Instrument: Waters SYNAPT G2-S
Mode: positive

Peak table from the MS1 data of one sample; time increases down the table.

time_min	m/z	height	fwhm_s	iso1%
8.69	638.390	1.3e3	12	-
8.69	667.404	1.1e3	16	-
8.69	473.306	4.4e2	32	-
8.69	311.126	4.3e2	89	-
8.77	351.099	3.9e3	16	28
8.77	571.318	2.6e3	16	-
8.77	550.336	2.2e3	16	-
8.77	279.193	1.3e3	25	-
8.77	579.353	1.2e3	28	-
8.77	277.214	1.1e3	23	-
8.77	162.103	3.4e2	36	-
8.83	149.024	2.8e3	20	-
8.83	617.368	2.6e3	16	-
8.83	637.405	2.3e3	28	-
8.83	478.277	2.2e3	20	-
8.83	133.064	1.3e3	124	-
8.83	126.960	6.2e2	132	-
8.83	143.960	3.9e2	117	-
8.83	133.086	3.9e2	28	-
8.91	559.315	3.3e3	20	52
8.91	124.965	1.4e3	107	-
8.91	519.330	6.8e2	40	-
8.91	603.334	4.8e2	32	-
8.96	460.800	1.3e3	12	-
9.02	722.502	3.8e3	20	-
9.02	327.251	1.8e3	20	-
9.02	321.240	1.1e3	12	-
9.02	551.432	6.3e2	28	-
9.02	795.549	4.6e2	28	-
9.10	551.355	2.5e3	20	-
9.10	350.266	1.9e3	17	-
9.10	313.214	1.7e3	32	-
9.10	291.230	1.0e3	24	-
9.10	504.323	6.0e2	23	-
9.10	144.078	3.2e2	20	-
9.16	363.250	3.6e3	17	-
9.24	399.213	1.3e3	17	-
9.24	421.225	3.6e2	28	-
9.30	561.396	1.6e3	13	-
9.30	677.477	1.6e3	12	-
9.30	305.245	1.1e3	37	-
9.30	489.321	1.1e3	20	-
9.30	561.363	4.1e2	62	-
9.30	287.200	3.7e2	28	-
9.30	243.884	3.3e2	44	-
9.30	181.072	2.9e2	15	-
9.38	473.344	1.8e3	15	-
9.38	445.294	1.1e3	15	-
9.38	423.279	8.1e2	12	-
9.38	622.470	7.4e2	20	-
9.38	518.340	6.4e2	28	-
9.38	635.410	5.4e2	20	-
9.38	164.930	4.4e2	107	-
9.38	151.087	3.0e2	32	-
9.44	735.521	2.1e3	12	-
9.44	557.093	1.9e3	17	-
9.44	619.438	1.6e3	25	-
9.44	575.411	1.3e3	40	-
9.44	443.216	1.3e3	15	-
9.44	536.163	1.1e3	20	-
9.44	559.090	1.0e3	17	-
9.44	350.254	7.0e2	29	-
9.44	178.135	3.3e2	33	-
9.44	407.275	3.0e2	32	-
9.44	359.203	3.0e2	33	-
9.44	133.076	2.7e2	37	-
9.49	166.084	2.4e3	105	-
9.49	445.168	1.7e3	29	-
9.49	373.232	1.3e3	15	-
9.49	591.388	9.5e2	15	-
9.49	467.297	8.7e2	24	-
9.49	595.343	7.8e2	29	-
9.49	132.078	7.2e2	89	-
9.49	152.023	7.1e2	33	-
9.49	614.481	6.5e2	32	-
9.49	201.111	4.5e2	77	-
9.49	221.163	4.3e2	53	-
9.49	104.071	4.1e2	57	-
9.49	705.525	3.7e2	40	-
9.49	269.210	3.3e2	37	-
9.58	371.256	2.6e3	17	-
9.58	427.304	2.4e3	20	-
9.58	707.488	1.6e3	24	-
9.58	114.067	1.5e3	134	-
9.58	647.469	9.9e2	15	-
9.58	339.250	8.9e2	32	-
9.58	137.072	8.6e2	129	-
9.58	399.249	8.5e2	17	-
9.58	220.113	6.4e2	57	-
9.58	664.515	5.9e2	25	-
9.58	343.224	4.7e2	24	-
9.58	242.847	4.0e2	44	-
9.58	160.097	4.0e2	82	-
9.58	138.055	3.5e2	65	-
9.58	391.283	2.9e2	36	-
9.63	547.357	1.5e3	17	-
9.63	503.335	1.3e3	17	-
9.63	353.208	1.1e3	25	-
9.63	444.338	9.2e2	20	-
9.63	185.115	9.0e2	94	-
9.63	457.314	9.0e2	25	-
9.63	336.838	6.4e2	105	-
9.63	459.308	6.2e2	20	-
9.63	307.187	4.8e2	52	-
9.63	331.228	4.3e2	33	-
9.63	305.157	4.0e2	49	-
9.63	377.324	4.0e2	25	-
9.63	339.157	3.7e2	32	-
9.63	114.092	3.6e2	37	-
9.63	293.207	2.7e2	29	-
9.63	261.149	2.6e2	37	-
9.63	312.220	2.4e2	37	-
9.71	793.561	2.1e3	17	-
9.71	282.279	1.5e3	17	-
9.71	481.315	9.5e2	21	-
9.71	236.168	9.1e2	49	-
9.71	515.353	5.7e2	25	-
9.71	120.082	4.2e2	32	-
9.71	621.274	3.6e2	20	-
9.71	284.332	3.4e2	29	-
9.77	282.221	2.6e3	17	-
9.77	184.889	2.4e3	114	19
9.77	250.178	1.4e3	25	-
9.77	270.279	1.2e3	29	-
9.77	304.300	7.1e2	29	-
9.77	239.089	7.1e2	167	-
9.77	224.030	6.6e2	246	-
9.77	449.199	5.9e2	50	-
9.77	320.864	5.5e2	105	-
9.77	329.228	5.2e2	82	-
9.77	153.067	4.3e2	89	-
9.77	293.173	4.0e2	130	-
9.77	333.335	3.5e2	60	-
9.77	192.139	3.4e2	37	-
9.77	280.961	3.4e2	29	-
9.77	229.156	2.8e2	45	-
9.85	721.503	2.6e3	20	-
9.85	182.058	1.1e3	203	-
9.85	179.064	9.7e2	32	-
9.85	761.576	8.1e2	20	-
9.85	441.295	6.7e2	82	-
9.85	136.049	6.5e2	118	-
9.85	145.106	6.0e2	69	-
9.85	259.116	5.9e2	37	-
9.85	229.069	4.9e2	193	-
9.85	582.862	4.8e2	20	-
9.85	338.341	4.4e2	60	-
9.85	277.105	3.6e2	37	-
9.85	227.125	3.4e2	37	-
9.85	498.900	3.4e2	25	-
9.85	100.077	3.1e2	49	-
9.85	204.125	2.8e2	24	-
9.91	343.132	3.0e3	37	21
9.91	545.400	2.3e3	17	-
9.91	200.863	1.4e3	97	-
9.91	359.106	1.3e3	37	-
9.91	437.297	7.0e2	15	-
9.91	349.271	6.1e2	24	-
9.91	398.240	4.7e2	69	-
9.91	135.093	3.8e2	42	-
9.91	493.222	3.6e2	28	-
9.91	349.184	3.3e2	28	-
9.97	385.271	3.4e3	15	-
9.97	457.328	2.2e3	20	-
9.97	501.375	1.6e3	20	-
9.97	473.302	1.3e3	20	-
9.97	411.118	6.0e2	37	-
9.97	343.073	5.5e2	24	-
9.97	329.193	4.9e2	69	-
9.97	395.086	4.1e2	20	-
9.97	556.771	3.0e2	40	-
10.05	327.100	2.2e3	20	-
10.05	301.075	1.6e3	246	27
10.05	171.100	1.4e3	238	-
10.05	524.826	4.6e2	53	-
10.05	141.067	3.6e2	45	-
10.05	316.183	3.1e2	37	-
10.05	155.155	3.0e2	32	-
10.11	350.255	7.2e2	70	-
10.11	216.837	6.8e2	81	-
10.11	236.999	5.9e2	74	-
10.11	139.087	4.7e2	226	-
10.11	373.217	4.6e2	37	-
10.11	259.151	4.2e2	48	-
10.11	377.208	3.9e2	40	-
10.19	471.365	7.3e2	44	-
10.19	268.851	6.8e2	89	-
10.19	136.022	5.1e2	223	-
10.19	286.952	4.1e2	85	-
10.19	761.562	3.6e2	37	-
10.19	190.134	3.3e2	69	-
10.25	385.235	2.5e3	17	-
10.25	441.321	1.4e3	17	-
10.25	271.153	1.1e3	68	-
10.25	213.147	1.1e3	251	-
10.25	339.287	8.3e2	33	-
10.25	535.325	7.2e2	40	-
10.25	339.159	3.7e2	50	-
10.25	181.096	3.0e2	57	-
10.25	521.379	2.7e2	37	-
